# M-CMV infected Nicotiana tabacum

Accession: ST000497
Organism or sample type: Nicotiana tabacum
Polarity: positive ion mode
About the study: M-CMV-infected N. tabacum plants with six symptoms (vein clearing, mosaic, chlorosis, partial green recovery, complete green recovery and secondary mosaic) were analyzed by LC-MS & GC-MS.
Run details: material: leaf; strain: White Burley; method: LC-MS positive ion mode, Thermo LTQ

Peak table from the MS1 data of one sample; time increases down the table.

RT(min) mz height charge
3.66 322.2 9.8e4 1
3.67 306.4 3.5e5 1
3.68 218.3 1.4e5 1
3.73 96.1 3.2e5 -
3.73 350.5 8.1e4 1
3.74 522.4 2.0e5 -
3.74 523.4 1.4e5 1
3.74 370.9 8.5e4 -
3.74 393.3 6.6e4 1
3.75 371.2 6.4e4 1
3.77 280.1 1.9e5 1
3.77 285.2 8.8e4 1
3.77 839.3 1.5e5 1
3.82 316.1 1.1e5 1
3.82 321.3 9.2e4 1
3.82 151.1 1.6e5 -
3.83 150.1 6.8e5 -
3.83 96.0 3.5e5 -
3.84 180.1 2.2e5 -
3.86 254.1 9.0e4 1
3.88 95.6 1.2e5 -
3.91 457.2 1.2e5 1
3.91 479.4 6.9e4 1
3.92 194.2 2.0e5 -
3.92 171.1 6.6e4 -
3.93 228.0 7.5e4 1
3.94 95.5 1.1e5 -
3.96 206.1 3.6e5 1
3.96 211.1 1.2e5 -
3.99 301.3 2.3e5 -
3.99 324.3 1.5e5 -
3.99 325.3 8.6e4 1
3.99 302.2 8.2e4 -
3.99 626.2 7.5e4 1
3.99 625.2 7.4e4 -
4.00 300.3 1.1e5 -
4.00 319.0 8.8e4 -
4.01 195.1 1.5e5 -
4.01 190.1 8.8e4 -
4.01 172.2 8.5e4 -
